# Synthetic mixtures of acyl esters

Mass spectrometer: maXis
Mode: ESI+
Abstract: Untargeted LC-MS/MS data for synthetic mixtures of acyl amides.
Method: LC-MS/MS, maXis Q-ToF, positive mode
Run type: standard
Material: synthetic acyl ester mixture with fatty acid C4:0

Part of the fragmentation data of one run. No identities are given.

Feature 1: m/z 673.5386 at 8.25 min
> (255.2292, 1)
> (329.1574, 1)
> (345.2676, 1)
> (351.2509, 30)
> (352.2536, 6)
> (585.4848, 6)
> (586.4895, 3)
> (631.4951, 3)
> (632.4993, 1)
> (673.5376, 100)

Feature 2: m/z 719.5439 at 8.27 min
> (267.1608, 5)
> (419.3226, 4)
> (535.3926, 4)
> (549.4034, 5)
> (631.4977, 10)
> (632.5057, 4)
> (634.5067, 7)
> (717.5580, 6)
> (719.5429, 100)

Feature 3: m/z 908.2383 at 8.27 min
> (223.0642, 30)
> (225.0441, 10)
> (281.0508, 13)
> (285.0101, 14)
> (297.0805, 14)
> (299.0625, 46)
> (300.0629, 10)
> (341.0179, 9)
> (355.0704, 100)
> (356.0703, 32)
> (357.0706, 16)
> (359.0294, 32)
> (360.0294, 10)
> (371.1021, 40)
> (372.1060, 18)
> (429.0896, 29)
> (430.0908, 10)
> (445.1199, 15)

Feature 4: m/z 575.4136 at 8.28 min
> (193.0892, 3)
> (517.3770, 2)
> (573.4112, 5)
> (575.4133, 100)

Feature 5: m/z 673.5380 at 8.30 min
> (149.1335, 2)
> (197.0807, 2)
> (265.2497, 2)
> (279.1219, 2)
> (331.2599, 2)
> (351.2521, 13)
> (352.2570, 2)
> (365.2665, 25)
> (366.2672, 5)
> (373.3094, 5)
> (374.3093, 2)
> (379.2883, 2)
> (671.3545, 2)
> (671.5785, 2)
> (673.5360, 100)

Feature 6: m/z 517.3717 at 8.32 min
> (223.0641, 14)
> (225.0450, 13)
> (281.0516, 5)
> (299.0629, 17)
> (515.3622, 7)
> (517.3729, 100)

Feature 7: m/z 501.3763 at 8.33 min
> (181.0868, 5)
> (295.1497, 4)
> (499.3562, 5)
> (501.3763, 100)

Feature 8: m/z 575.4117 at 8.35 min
> (575.4139, 100)

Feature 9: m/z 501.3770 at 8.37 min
> (501.3761, 100)

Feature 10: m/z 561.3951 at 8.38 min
> (559.3851, 8)
> (561.3981, 100)

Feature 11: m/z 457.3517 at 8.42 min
> (195.0980, 4)
> (457.3514, 100)

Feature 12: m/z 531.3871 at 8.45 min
> (195.1082, 2)
> (283.2613, 2)
> (529.3987, 3)
> (531.3864, 100)

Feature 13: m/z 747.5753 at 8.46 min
> (377.2630, 7)
> (378.2700, 4)
> (447.3415, 6)
> (451.3053, 8)
> (475.3692, 7)
> (657.4811, 6)
> (659.5236, 19)
> (660.5232, 7)
> (745.4736, 4)
> (745.5549, 6)
> (745.6276, 73)
> (747.5733, 100)

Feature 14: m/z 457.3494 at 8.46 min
> (295.1535, 4)
> (457.3493, 100)

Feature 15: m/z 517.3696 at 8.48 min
> (207.0307, 4)
> (281.0502, 5)
> (299.0615, 11)
> (515.3477, 8)
> (517.3707, 100)

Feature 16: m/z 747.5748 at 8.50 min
> (351.2519, 6)
> (352.2600, 2)
> (365.2657, 3)
> (403.2479, 1)
> (405.2995, 7)
> (419.3140, 6)
> (463.3687, 3)
> (464.3772, 1)
> (521.3798, 2)
> (535.4016, 4)
> (549.4184, 2)
> (563.4268, 2)
> (564.4305, 1)
> (659.5163, 2)
> (745.4572, 1)
> (745.6304, 56)
> (747.5759, 100)

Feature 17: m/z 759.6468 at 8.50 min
> (477.3869, 4)
> (759.6468, 100)

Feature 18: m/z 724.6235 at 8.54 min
> (147.1176, 2)
> (221.1901, 3)
> (376.2859, 100)
> (377.2883, 27)
> (378.2932, 4)
> (486.4305, 78)
> (487.4349, 25)
> (488.4353, 3)
> (721.5096, 6)
> (722.5072, 3)
> (724.6226, 42)

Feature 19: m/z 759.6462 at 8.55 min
> (253.1135, 2)
> (351.2514, 2)
> (397.3190, 2)
> (477.3905, 6)
> (478.3983, 3)
> (757.6206, 2)
> (759.6473, 100)

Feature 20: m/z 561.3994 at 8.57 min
> (308.2926, 4)
> (559.3829, 7)
> (561.3974, 100)

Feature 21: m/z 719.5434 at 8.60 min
> (337.2383, 2)
> (376.2853, 9)
> (405.2973, 35)
> (406.3014, 9)
> (407.3039, 2)
> (447.3532, 2)
> (451.3391, 4)
> (486.4298, 6)
> (500.5419, 2)
> (507.3631, 4)
> (521.3813, 3)
> (522.3859, 2)
> (523.3815, 2)
> (535.3948, 2)
> (631.4904, 2)
> (717.5684, 7)
> (719.5419, 100)

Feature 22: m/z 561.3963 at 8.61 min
> (181.0836, 3)
> (308.2889, 3)
> (559.3796, 8)
> (561.3995, 100)

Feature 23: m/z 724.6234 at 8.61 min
> (147.0806, 3)
> (221.1162, 2)
> (376.2857, 100)
> (377.2872, 33)
> (469.3975, 4)
> (470.4138, 4)
> (486.4312, 66)
> (487.4345, 19)
> (645.5031, 2)
> (721.5059, 12)
> (721.5453, 16)
> (722.5470, 8)
> (724.6257, 35)

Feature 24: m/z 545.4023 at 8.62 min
> (543.3900, 5)
> (545.4009, 100)

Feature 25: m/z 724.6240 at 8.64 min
> (233.1924, 2)
> (376.2855, 100)
> (377.2885, 22)
> (378.2958, 4)
> (405.2957, 3)
> (406.2975, 4)
> (469.4069, 3)
> (486.4323, 47)
> (487.4338, 17)
> (488.4357, 3)
> (686.4368, 2)
> (721.5476, 14)
> (722.5025, 4)
> (722.5472, 4)
> (724.6237, 48)

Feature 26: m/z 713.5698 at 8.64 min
> (179.1000, 1)
> (195.1023, 1)
> (303.2309, 4)
> (337.1620, 1)
> (345.2767, 6)
> (346.2754, 1)
> (391.2826, 32)
> (392.2856, 6)
> (405.3008, 1)
> (583.4676, 1)
> (584.4733, 1)
> (625.5178, 17)
> (626.5209, 8)
> (627.5242, 2)
> (713.5698, 100)

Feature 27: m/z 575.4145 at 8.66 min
> (181.0862, 2)
> (309.1721, 2)
> (573.3069, 2)
> (573.3995, 5)
> (573.4868, 25)
> (575.4134, 100)

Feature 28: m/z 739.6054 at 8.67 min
> (249.1123, 4)
> (673.5342, 5)
> (674.5452, 4)
> (736.5767, 10)
> (737.5134, 20)
> (737.5867, 100)
> (739.6035, 100)

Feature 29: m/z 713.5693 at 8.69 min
> (185.1546, 5)
> (237.1119, 4)
> (237.2255, 5)
> (391.2828, 29)
> (392.2854, 7)
> (393.2955, 4)
> (625.5112, 13)
> (626.5357, 4)
> (711.3580, 4)
> (713.5684, 100)

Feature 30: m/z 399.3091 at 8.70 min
> (399.3082, 100)

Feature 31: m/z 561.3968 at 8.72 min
> (559.4377, 4)
> (561.3972, 100)

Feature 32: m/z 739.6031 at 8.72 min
> (195.1015, 5)
> (649.5413, 4)
> (736.4949, 4)
> (736.5662, 7)
> (737.4955, 18)
> (737.5919, 100)
> (739.5968, 15)

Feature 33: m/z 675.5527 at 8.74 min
> (317.2469, 1)
> (351.2507, 36)
> (352.2539, 8)
> (353.2611, 1)
> (379.2825, 18)
> (380.2860, 4)
> (381.2858, 1)
> (585.4783, 2)
> (586.4805, 1)
> (587.4996, 1)
> (619.4827, 1)
> (633.5074, 1)
> (673.5379, 31)
> (675.5533, 100)

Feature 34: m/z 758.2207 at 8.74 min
> (147.0647, 17)
> (149.0445, 27)
> (167.0555, 29)
> (221.0823, 20)
> (225.0427, 21)
> (239.0950, 33)
> (281.0511, 35)
> (299.0612, 100)
> (300.0640, 33)
> (301.0609, 16)
> (341.0174, 20)
> (344.9751, 14)
> (355.0700, 43)
> (359.0290, 72)
> (360.0278, 15)
> (415.0393, 41)
> (429.0884, 36)
> (503.1064, 21)

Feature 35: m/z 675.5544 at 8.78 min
> (195.0998, 2)
> (351.2503, 5)
> (352.2578, 3)
> (365.2681, 2)
> (379.2888, 3)
> (673.5350, 6)
> (675.5546, 100)

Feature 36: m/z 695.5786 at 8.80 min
> (237.1107, 3)
> (324.3356, 4)
> (358.3180, 5)
> (692.5553, 11)
> (693.4729, 22)
> (693.5650, 100)
> (695.5775, 70)

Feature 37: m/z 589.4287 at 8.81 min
> (587.5526, 5)
> (589.4301, 100)

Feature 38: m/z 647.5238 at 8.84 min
> (449.3599, 5)
> (645.4422, 5)
> (645.5448, 7)
> (647.5261, 100)

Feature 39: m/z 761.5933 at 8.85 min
> (351.2456, 4)
> (403.2611, 6)
> (419.3142, 6)
> (421.2685, 4)
> (433.3249, 6)
> (477.3971, 4)
> (549.4111, 3)
> (577.4449, 3)
> (673.5361, 3)
> (758.6601, 6)
> (759.5625, 13)
> (759.6455, 81)
> (761.5903, 100)

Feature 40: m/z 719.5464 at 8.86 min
> (293.1702, 8)
> (351.2507, 6)
> (405.2994, 9)
> (437.2883, 5)
> (451.3031, 7)
> (477.3913, 7)
> (631.4847, 8)
> (632.4940, 3)
> (635.5083, 3)
> (716.6068, 4)
> (717.6014, 100)
> (719.5461, 71)

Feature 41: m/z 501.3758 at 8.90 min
> (499.2658, 4)
> (501.3770, 100)

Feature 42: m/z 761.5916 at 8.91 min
> (379.2812, 4)
> (419.3145, 6)
> (433.3456, 5)
> (437.3245, 4)
> (477.3972, 5)
> (493.3505, 4)
> (507.3677, 5)
> (563.4285, 4)
> (673.5287, 6)
> (758.6302, 4)
> (759.5550, 7)
> (759.6473, 48)
> (761.5902, 100)

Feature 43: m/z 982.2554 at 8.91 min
> (223.0636, 22)
> (225.0457, 8)
> (281.0515, 12)
> (285.0106, 12)
> (297.0812, 10)
> (299.0620, 38)
> (300.0635, 9)
> (355.0714, 100)
> (356.0704, 36)
> (357.0683, 24)
> (359.0287, 21)
> (360.0309, 8)
> (371.1008, 48)
> (372.1009, 13)
> (429.0900, 28)
> (430.0883, 10)
> (431.0884, 9)
> (445.1226, 15)

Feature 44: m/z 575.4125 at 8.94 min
> (573.3930, 2)
> (575.4114, 100)

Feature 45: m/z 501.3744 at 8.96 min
> (181.0830, 4)
> (253.1029, 3)
> (501.3772, 100)

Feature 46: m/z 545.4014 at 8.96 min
> (311.1497, 3)
> (514.2853, 3)
> (545.4022, 100)

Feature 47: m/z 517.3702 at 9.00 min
> (263.1665, 3)
> (299.0638, 8)
> (333.1609, 3)
> (515.3548, 11)
> (517.3691, 100)

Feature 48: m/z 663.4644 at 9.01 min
> (149.1281, 5)
> (181.0840, 6)
> (223.2062, 6)
> (247.2415, 15)
> (265.2524, 25)
> (297.2739, 4)
> (337.2373, 38)
> (338.2386, 8)
> (347.2929, 14)
> (660.5628, 5)
> (661.3604, 4)
> (661.5383, 77)
> (663.4638, 100)

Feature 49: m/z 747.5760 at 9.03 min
> (267.1587, 2)
> (323.2158, 2)
> (329.1561, 2)
> (391.2798, 3)
> (405.2956, 2)
> (447.3559, 2)
> (461.3645, 2)
> (465.3191, 2)
> (475.3791, 5)
> (479.3343, 3)
> (480.3437, 2)
> (489.3924, 3)
> (503.4034, 2)
> (535.4028, 2)
> (659.5239, 9)
> (660.5250, 5)
> (745.5867, 2)
> (747.5756, 100)

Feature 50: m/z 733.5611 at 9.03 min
> (337.2385, 3)
> (407.3136, 2)
> (419.3140, 23)
> (420.3166, 7)
> (507.3696, 3)
> (535.3940, 4)
> (549.4177, 4)
> (550.4176, 3)
> (615.5425, 4)
> (645.4990, 3)
> (647.5150, 3)
> (731.5461, 5)
> (731.6146, 41)
> (733.5615, 100)

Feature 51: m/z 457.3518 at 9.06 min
> (197.0791, 3)
> (457.3516, 100)

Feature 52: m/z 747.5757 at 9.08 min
> (253.1386, 2)
> (323.2230, 2)
> (379.2842, 2)
> (391.2850, 5)
> (405.3041, 2)
> (447.3454, 3)
> (461.3576, 3)
> (465.3271, 2)
> (563.4293, 4)
> (564.4286, 3)
> (577.4390, 2)
> (659.5260, 7)
> (660.5338, 3)
> (663.5562, 3)
> (745.6391, 5)
> (747.5730, 100)

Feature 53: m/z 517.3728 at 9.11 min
> (369.1879, 4)
> (515.3648, 11)
> (517.3726, 100)

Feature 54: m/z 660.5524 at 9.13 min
> (234.1828, 11)
> (235.1907, 4)
> (449.3655, 7)
> (660.5513, 100)

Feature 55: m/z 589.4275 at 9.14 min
> (245.2257, 4)
> (263.2369, 5)
> (589.4260, 100)

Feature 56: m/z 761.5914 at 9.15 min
> (351.2475, 6)
> (447.3429, 9)
> (592.4648, 5)
> (673.5227, 7)
> (759.6560, 11)
> (761.5926, 100)

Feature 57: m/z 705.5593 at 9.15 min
> (319.2572, 10)
> (702.5620, 10)
> (703.5798, 9)
> (705.5651, 100)

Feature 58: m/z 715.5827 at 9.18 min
> (195.0964, 1)
> (303.2299, 1)
> (345.2779, 2)
> (346.2761, 1)
> (347.2925, 1)
> (379.2828, 1)
> (391.2826, 13)
> (392.2849, 2)
> (393.2956, 15)
> (394.3006, 4)
> (395.3026, 1)
> (585.4762, 1)
> (599.4977, 1)
> (627.5333, 17)
> (628.5386, 7)
> (629.5378, 2)
> (647.5175, 1)
> (715.5835, 100)

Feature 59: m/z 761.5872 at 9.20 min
> (447.3556, 7)
> (535.3958, 9)
> (673.5288, 6)
> (759.4191, 4)
> (759.6348, 21)
> (761.5887, 100)

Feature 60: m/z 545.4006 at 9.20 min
> (545.4019, 100)

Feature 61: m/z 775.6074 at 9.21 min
> (351.2524, 7)
> (433.3315, 6)
> (447.3453, 6)
> (507.3604, 4)
> (773.6354, 14)
> (775.6031, 100)

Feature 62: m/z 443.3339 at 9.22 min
> (441.3154, 3)
> (443.3336, 100)

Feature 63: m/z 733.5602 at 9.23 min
> (195.0994, 4)
> (307.1891, 10)
> (365.2658, 3)
> (407.3152, 10)
> (419.3113, 7)
> (451.2995, 3)
> (563.4229, 8)
> (564.4185, 4)
> (605.4728, 5)
> (615.5356, 9)
> (616.5433, 5)
> (645.5245, 4)
> (646.5209, 3)
> (730.6209, 5)
> (731.6176, 68)
> (733.5604, 100)

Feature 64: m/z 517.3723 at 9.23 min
> (299.0629, 4)
> (515.3597, 13)
> (517.3707, 100)

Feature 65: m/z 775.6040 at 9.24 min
> (351.2538, 7)
> (367.1785, 5)
> (433.3336, 7)
> (605.4788, 6)
> (773.6545, 16)
> (775.6039, 100)

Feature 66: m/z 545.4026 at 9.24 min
> (545.3036, 5)
> (545.4037, 100)

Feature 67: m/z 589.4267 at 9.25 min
> (197.0781, 6)
> (237.1096, 6)
> (589.4274, 100)

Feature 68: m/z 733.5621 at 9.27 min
> (307.1893, 21)
> (365.2670, 5)
> (407.3201, 9)
> (563.4182, 11)
> (615.5361, 5)
> (731.5045, 5)
> (731.6142, 36)
> (733.5628, 100)

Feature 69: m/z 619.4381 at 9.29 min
> (347.1774, 2)
> (477.9930, 4)
> (540.0081, 8)
> (558.0201, 3)
> (602.0210, 2)
> (617.4211, 4)
> (619.4371, 100)

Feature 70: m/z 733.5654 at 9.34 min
> (508.3970, 4)
> (563.4313, 18)
> (564.4236, 9)
> (731.6187, 9)
> (733.5648, 100)

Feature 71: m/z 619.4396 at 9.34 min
> (237.1104, 2)
> (253.1089, 3)
> (269.1351, 3)
> (393.9743, 3)
> (540.0018, 8)
> (558.0148, 4)
> (617.3536, 3)
> (617.4159, 3)
> (617.4642, 3)
> (619.4399, 100)

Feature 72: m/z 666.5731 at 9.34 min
> (181.0876, 7)
> (240.2324, 25)
> (241.2357, 7)
> (325.1608, 6)
> (381.1883, 5)
> (662.5422, 6)
> (663.4684, 66)
> (663.5458, 71)
> (664.4680, 52)
> (664.5464, 32)
> (666.5751, 100)

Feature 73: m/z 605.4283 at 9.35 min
> (277.1431, 4)
> (602.5245, 11)
> (603.4132, 10)
> (605.4244, 100)

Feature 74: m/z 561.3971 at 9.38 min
> (191.0690, 3)
> (312.3243, 5)
> (559.3837, 13)
> (559.4283, 5)
> (561.3973, 100)
